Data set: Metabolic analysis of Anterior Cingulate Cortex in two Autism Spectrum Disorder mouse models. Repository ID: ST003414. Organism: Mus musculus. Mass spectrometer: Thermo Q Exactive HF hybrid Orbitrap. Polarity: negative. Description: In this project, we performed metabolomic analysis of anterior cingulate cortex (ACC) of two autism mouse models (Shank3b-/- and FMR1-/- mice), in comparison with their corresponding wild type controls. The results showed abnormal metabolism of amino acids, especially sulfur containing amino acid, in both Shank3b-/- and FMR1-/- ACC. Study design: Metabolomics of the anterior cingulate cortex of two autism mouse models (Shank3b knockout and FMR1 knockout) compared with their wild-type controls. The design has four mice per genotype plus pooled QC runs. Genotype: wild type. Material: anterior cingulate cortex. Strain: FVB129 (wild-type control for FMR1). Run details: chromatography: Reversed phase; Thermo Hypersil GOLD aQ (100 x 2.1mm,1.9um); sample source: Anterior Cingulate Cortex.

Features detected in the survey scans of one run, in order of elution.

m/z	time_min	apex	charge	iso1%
197.6410	15.43	1.7e5	-	-
529.2812	15.43	1.5e5	-	-
794.5516	15.43	1.4e5	-	-
698.4239	15.43	1.2e5	-	-
379.2533	15.43	1.2e5	-	-
739.3943	15.43	1.1e5	-	-
585.3799	15.43	1.1e5	-	-
122.0251	15.43	1.0e5	-	-
677.5049	15.44	9.2e5	1	64
909.6550	15.44	9.2e5	1	75
284.9358	15.44	8.3e5	-	-
344.2860	15.44	6.6e5	-	-
403.3052	15.44	5.3e5	1	27
605.4652	15.44	5.2e5	1	41
460.2256	15.44	5.2e5	-	-
459.2271	15.44	4.6e5	-	-
898.5109	15.44	4.6e5	1	40
636.3897	15.44	4.0e5	1	43
1096.7935	15.44	3.9e5	1	68
379.2156	15.44	3.7e5	-	-
402.3091	15.44	2.6e5	-	-
679.4087	15.44	2.3e5	-	-
135.8952	15.44	2.2e5	-	-
912.6171	15.44	2.1e5	1	79
591.4125	15.44	1.9e5	-	-
923.6704	15.44	1.8e5	-	-
660.3891	15.44	1.8e5	-	-
392.2351	15.44	1.8e5	-	-
688.3772	15.44	1.8e5	-	-
485.2740	15.44	1.7e5	-	-
439.2378	15.44	1.6e5	-	-
423.2940	15.44	1.6e5	-	-
631.3825	15.44	1.5e5	-	-
266.0178	15.44	1.5e5	-	-
151.8571	15.44	1.4e5	-	-
437.2390	15.44	1.2e5	-	-
236.9778	15.44	1.0e5	-	-
595.4093	15.44	1.0e5	-	-
641.5739	15.46	6.6e5	-	-
473.1530	15.46	5.5e5	1	34
281.6011	15.46	3.9e5	-	-
949.5316	15.46	2.9e5	1	47
854.5204	15.46	2.9e5	1	51
665.3950	15.46	2.7e5	1	61
381.2626	15.46	2.1e5	-	-
416.2851	15.46	2.0e5	-	-
426.2082	15.46	1.9e5	-	-
459.1376	15.46	1.7e5	-	-
910.5494	15.46	1.6e5	-	-
897.4973	15.46	1.3e5	-	-
592.4150	15.46	1.3e5	-	-
394.2342	15.48	3.7e5	-	-
179.1082	15.48	2.8e5	-	-
429.3402	15.48	2.6e5	-	-
759.3356	15.48	2.5e5	-	-
746.3730	15.48	2.4e5	-	-
936.5785	15.48	2.1e5	1	86
115.8989	15.48	1.9e5	-	-
623.3761	15.48	1.5e5	-	-
568.2691	15.48	1.5e5	-	-
443.3388	15.49	5.9e5	-	-
368.3172	15.49	1.7e5	-	-
115.9258	15.51	9.9e4	-	-
115.9435	15.52	1.8e5	-	-
830.5217	15.54	2.3e5	-	-
670.4111	15.54	1.5e5	-	-
714.4006	15.54	1.4e5	-	-
407.3541	15.54	1.1e5	-	-
736.4938	15.54	1.1e5	-	-
117.9254	15.54	1.1e5	-	-
842.5939	15.56	7.9e5	1	55
415.3051	15.56	4.3e5	1	26
427.3228	15.56	4.1e5	1	43
391.2839	15.56	3.8e5	1	22
363.2889	15.56	2.2e5	-	-
414.3089	15.56	2.1e5	-	-
857.6936	15.56	1.7e5	1	72
770.9260	15.56	1.1e5	2	91
409.2063	15.57	3.9e5	-	-
763.3274	15.57	2.6e5	1	65
163.8408	15.57	1.9e5	-	-
371.2977	15.57	1.6e5	-	-
800.9351	15.57	1.5e5	2	73
810.5315	15.59	7.6e5	1	47
797.5365	15.59	3.9e5	1	62
748.5321	15.59	3.9e5	1	49
804.6148	15.59	3.4e5	-	-
320.0614	15.59	9.9e4	-	-
343.1409	15.60	3.2e5	1	21
264.0343	15.60	3.1e5	-	-
165.8378	15.60	1.9e5	-	-
773.5366	15.60	1.6e5	-	-
932.5875	15.60	1.2e5	-	-
488.2509	15.60	1.1e5	-	-
881.5153	15.60	1.1e5	-	-
217.8544	15.60	1.0e5	-	-
848.5705	15.62	2.8e5	1	47
243.9585	15.62	1.5e5	-	-
229.9428	15.62	1.4e5	-	-
304.0531	15.62	1.4e5	-	-
238.0378	15.62	1.3e5	-	-
736.5753	15.63	2.4e5	1	44
794.5005	15.65	3.1e5	1	50
862.5631	15.65	2.5e5	1	47
724.5314	15.66	3.2e5	1	43
933.5368	15.66	2.4e5	1	46
747.4983	15.66	1.5e5	-	-
208.9220	15.66	1.2e5	-	-
310.0248	15.66	1.0e5	-	-
912.5726	15.68	4.6e5	1	57
736.5310	15.70	1.9e5	1	45
809.9402	15.70	1.1e5	2	77
297.2805	15.71	1.0e6	1	21
814.5255	15.71	2.2e5	1	53
779.9309	15.71	1.3e5	2	70
435.1340	15.71	1.2e5	-	-
839.5278	15.71	1.2e5	-	-
437.2948	15.73	1.3e5	-	-
820.5149	15.73	1.2e5	-	-
766.9115	15.73	1.2e5	-	-
866.4672	15.74	4.6e5	1	58
864.5406	15.74	3.1e5	1	48
882.5174	15.74	3.1e5	-	-
191.6354	15.74	2.8e5	-	-
848.5409	15.74	1.8e5	1	43
796.5149	15.74	1.6e5	-	-
773.5853	15.74	1.4e5	1	71
191.8863	15.74	1.3e5	-	-
191.6409	15.74	9.9e4	-	-
502.2925	15.76	1.1e5	-	-
401.3279	15.79	3.4e5	-	-
267.2697	15.79	3.0e5	-	-
647.3310	15.79	2.4e5	-	-
931.5229	15.79	2.0e5	1	51
775.5989	15.79	1.0e5	-	-
644.5040	15.81	4.6e5	1	36
805.6116	15.81	4.4e5	1	51
381.3171	15.81	2.6e5	-	-
499.2542	15.81	1.4e5	-	-
848.5666	15.81	1.3e5	-	-
826.4893	15.81	1.2e5	1	46
846.5531	15.82	1.9e5	1	52
323.2962	15.84	3.7e5	-	-
195.0271	15.84	1.5e5	-	-
880.5001	15.86	2.4e5	-	-
732.5570	15.86	2.2e5	-	-
838.5233	15.86	2.1e5	-	-
812.5092	15.86	2.0e5	1	47
1256.9317	15.86	1.6e5	-	-
647.4674	15.87	6.8e5	1	40
718.5409	15.87	3.7e5	1	38
838.5643	15.87	2.6e5	1	64
798.6484	15.87	2.1e5	1	52
198.1446	15.87	2.0e5	-	-
919.4890	15.87	1.2e5	-	-
370.2793	15.87	1.0e5	-	-
209.0428	15.87	1.0e5	-	-
874.5823	15.89	2.0e5	1	50
792.1730	15.89	9.9e4	3	93
778.5621	15.90	4.8e5	1	45
864.5054	15.90	2.1e5	1	70
361.3119	15.90	1.8e5	-	-
906.5725	15.90	1.6e5	-	-
648.3326	15.90	1.4e5	-	-
896.5675	15.90	1.4e5	1	54
830.5935	15.90	1.3e5	-	-
792.4894	15.90	1.3e5	-	-
792.6639	15.90	1.2e5	-	-
733.5609	15.90	1.2e5	-	-
842.5543	15.90	1.2e5	-	-
729.4713	15.90	1.0e5	-	-
824.5441	15.90	9.7e4	-	-
167.0193	15.92	2.0e5	-	-
445.2404	15.92	1.8e5	-	-
881.5133	15.92	1.5e5	-	-
890.5779	15.92	1.3e5	-	-
840.5375	15.92	1.1e5	-	-
870.5557	15.92	1.0e5	-	-
208.0465	15.92	1.0e5	-	-
706.4809	15.92	9.9e4	-	-
687.4046	15.95	8.2e5	1	33
908.6054	15.95	6.3e5	1	57
918.9865	15.95	3.2e5	-	-
115.9229	15.95	1.8e5	-	-
115.9445	15.95	1.3e5	-	-
872.5692	15.97	2.6e5	1	51
889.5807	15.97	1.9e5	-	-
444.2439	15.97	1.7e5	-	-
878.5954	15.97	1.6e5	1	61
918.4846	16.03	7.3e5	-	-
431.2190	16.03	1.0e5	-	-
725.3085	16.05	1.5e5	1	61
396.3486	16.05	1.4e5	-	-
1297.7726	16.06	1.4e5	-	-
917.5409	16.06	1.2e5	-	-
932.5877	16.08	3.2e5	1	48
856.6083	16.08	1.7e5	1	43
419.3025	16.08	1.1e5	-	-
868.5723	16.08	1.1e5	1	68
747.3718	16.08	1.0e5	-	-
405.2122	16.08	1.0e5	-	-
738.3986	16.08	9.7e4	-	-
674.4866	16.09	9.1e5	-	-
699.4988	16.09	8.2e5	-	-
890.5251	16.09	3.4e5	1	54
818.6838	16.09	3.3e5	1	56
916.5938	16.09	2.9e5	1	48
465.3069	16.09	2.6e5	1	32
182.9790	16.09	2.4e5	-	-
755.4853	16.09	2.0e5	-	-
728.5262	16.09	1.9e5	1	42
778.5071	16.09	1.9e5	1	56
818.7097	16.09	1.4e5	1	53
771.4811	16.09	1.4e5	-	-
739.3965	16.09	1.4e5	-	-
783.4024	16.09	1.2e5	1	68
1433.0624	16.09	1.2e5	-	-
746.5653	16.09	1.1e5	-	-
822.5327	16.11	3.0e5	1	51
665.3947	16.11	3.0e5	1	56
732.4954	16.11	2.6e5	1	43
200.9896	16.11	2.0e5	-	-
591.4132	16.11	2.0e5	-	-
604.4314	16.11	1.9e5	-	-
723.4183	16.11	1.9e5	1	63
259.9997	16.11	1.7e5	-	-
740.3947	16.11	1.1e5	1	70
760.3354	16.11	9.8e4	-	-
593.4109	16.13	6.7e5	1	44
794.5479	16.13	6.4e5	1	46
653.4133	16.13	3.5e5	-	-
900.5984	16.13	3.0e5	1	58
204.8992	16.13	2.7e5	-	-
204.6543	16.13	2.1e5	-	-
429.1973	16.13	2.0e5	-	-
619.4448	16.13	1.7e5	-	-
722.4217	16.13	1.2e5	-	-
655.4147	16.13	1.0e5	-	-
838.6421	16.13	1.0e5	-	-
857.5208	16.14	9.3e5	1	51
744.5567	16.14	8.3e5	1	47
805.5810	16.14	7.1e5	1	26
699.4196	16.14	6.6e5	-	-
641.3985	16.14	6.2e5	1	32
758.5725	16.14	5.8e5	1	49
204.6482	16.14	5.4e5	2	13
911.6162	16.14	4.3e5	1	82
700.5017	16.14	4.2e5	1	37
686.3543	16.14	2.7e5	1	60
675.4898	16.14	2.5e5	-	-
168.9635	16.14	2.5e5	-	-
773.6182	16.14	2.0e5	-	-
798.5284	16.14	2.0e5	1	45
837.5990	16.14	2.0e5	-	-
338.2078	16.14	1.5e5	-	-
759.3899	16.14	1.5e5	1	62
183.0302	16.14	1.4e5	-	-
995.5546	16.14	1.4e5	-	-
972.5847	16.14	1.2e5	1	54
443.3363	16.14	1.2e5	-	-
887.5694	16.14	1.2e5	-	-
833.6398	16.14	1.1e5	-	-
224.0283	16.14	1.1e5	-	-
994.5557	16.14	1.0e5	-	-
485.2254	16.14	9.8e4	-	-
661.3595	16.16	3.6e5	1	53
606.4303	16.16	3.4e5	-	-
697.4222	16.16	3.3e5	1	58
671.3880	16.16	2.2e5	-	-
688.3760	16.16	2.2e5	1	54
621.4427	16.16	2.1e5	1	45
822.6129	16.16	2.1e5	-	-
149.0095	16.16	2.0e5	-	-
215.0053	16.16	1.6e5	-	-
679.4085	16.16	1.5e5	1	55
635.4572	16.16	1.3e5	1	57
649.4362	16.16	1.1e5	1	58
380.2170	16.16	1.0e5	-	-
757.3348	16.17	6.9e5	1	56
223.0288	16.17	5.7e5	-	-
428.2034	16.17	4.6e5	-	-
441.2172	16.17	1.5e5	-	-
206.9813	16.17	1.2e5	-	-
756.4884	16.17	1.1e5	-	-
1003.5554	16.17	1.0e5	-	-
220.1793	16.17	9.7e4	-	-
533.4076	16.17	9.7e4	-	-
592.4146	16.17	9.6e4	-	-
699.3659	16.19	7.2e5	1	58
487.1688	16.19	7.1e5	1	37
561.4207	16.19	5.4e5	1	48
874.4719	16.19	4.9e5	1	75
700.4213	16.19	3.8e5	1	40
713.3786	16.19	2.4e5	1	64
501.1843	16.19	2.3e5	1	32
274.9721	16.19	2.0e5	-	-
862.4356	16.19	1.9e5	1	56
654.4152	16.19	1.9e5	-	-
971.5821	16.19	1.6e5	-	-
297.0479	16.19	1.3e5	-	-
457.2345	16.19	1.1e5	-	-
985.5485	16.19	1.1e5	-	-
675.3752	16.19	1.1e5	-	-
605.4284	16.21	6.9e5	-	-
239.0601	16.21	2.5e5	-	-
165.0413	16.21	2.3e5	-	-
193.6367	16.21	1.7e5	-	-
232.0049	16.21	1.7e5	-	-
260.9564	16.21	1.6e5	-	-
776.4873	16.21	1.3e5	-	-
872.5397	16.21	1.3e5	-	-
850.4727	16.21	1.2e5	-	-
925.5776	16.21	1.1e5	-	-
461.3647	16.21	1.1e5	-	-
124.0119	16.21	1.1e5	-	-
486.2975	16.21	1.1e5	-	-
596.5274	16.21	1.1e5	-	-
201.9580	16.21	1.1e5	-	-
851.5955	16.22	8.8e5	1	74
108.9966	16.22	5.3e5	-	-
685.3533	16.22	4.9e5	-	-
349.2241	16.22	4.1e5	1	23
911.5619	16.22	2.9e5	-	-
989.5401	16.22	2.7e5	1	84
181.0350	16.22	2.6e5	-	-
313.0792	16.22	1.9e5	-	-
757.4423	16.22	1.5e5	-	-
771.3502	16.22	1.2e5	1	62
611.4289	16.22	1.1e5	-	-
711.4376	16.22	1.0e5	-	-
1004.5567	16.22	1.0e5	-	-
706.6366	16.24	1.4e5	1	53
865.6150	16.24	1.4e5	1	81
796.6337	16.24	1.3e5	-	-
489.1661	16.24	1.2e5	-	-
778.5764	16.27	4.2e5	1	54
832.3259	16.27	3.1e5	1	30
312.2915	16.27	3.0e5	-	-
363.3276	16.27	2.6e5	-	-
824.6632	16.27	1.6e5	1	54
646.6156	16.27	1.5e5	-	-
896.5655	16.27	9.9e4	-	-
884.6042	16.29	1.1e6	1	53
769.5047	16.29	5.2e5	1	49
838.5426	16.29	3.0e5	-	-
983.5482	16.29	1.6e5	-	-
844.5658	16.29	1.2e5	1	71
857.5743	16.29	1.0e5	-	-
854.5962	16.30	3.0e5	1	52
325.3119	16.30	2.6e5	-	-
812.5471	16.30	1.6e5	1	61
872.5697	16.30	1.5e5	-	-
806.5401	16.30	1.1e5	-	-
862.6189	16.32	4.8e5	1	55
832.5153	16.33	3.9e5	1	49
193.0156	16.33	1.0e5	-	-
818.6841	16.33	1.0e5	-	-
799.5366	16.33	9.8e4	-	-
883.5368	16.35	1.1e6	1	51
746.5132	16.35	1.2e5	-	-
914.5778	16.35	1.1e5	-	-
830.5575	16.36	1.0e5	-	-
854.5560	16.38	1.2e5	1	62
598.4989	16.40	2.2e5	-	-
588.5184	16.40	1.8e5	1	50
694.4735	16.41	2.4e5	1	51
771.9331	16.41	2.0e5	2	73
984.5491	16.41	1.7e5	-	-
115.9441	16.41	1.1e5	-	-
625.5180	16.41	1.0e5	-	-
351.3275	16.43	6.8e5	1	21
689.4781	16.43	2.0e5	-	-
115.9435	16.43	1.3e5	-	-
200.8593	16.43	1.3e5	-	-
435.1340	16.43	9.9e4	-	-
728.5621	16.44	4.3e5	1	51
801.9447	16.44	2.2e5	2	71
647.3315	16.44	2.1e5	1	55
343.1409	16.44	1.3e5	-	-
792.5557	16.46	5.8e5	1	58
649.5543	16.46	3.1e5	1	43
585.3306	16.46	1.7e5	-	-
725.5149	16.46	9.7e4	-	-
860.6045	16.48	7.4e5	1	61
761.5837	16.48	2.9e5	1	45
714.5097	16.48	1.5e5	-	-
742.5851	16.48	1.4e5	-	-
768.5575	16.49	5.3e5	1	45
826.6802	16.49	3.8e5	1	65
837.5497	16.49	2.5e5	-	-
764.5485	16.49	2.3e5	1	65
886.7001	16.49	1.9e5	1	51
610.4009	16.49	1.5e5	-	-
850.4713	16.49	1.5e5	1	59
795.5183	16.49	1.4e5	1	68
830.5944	16.49	1.4e5	1	58
808.5138	16.49	1.2e5	1	42
115.9232	16.49	1.1e5	-	-
790.5435	16.51	1.9e5	-	-
978.5715	16.51	1.2e5	-	-
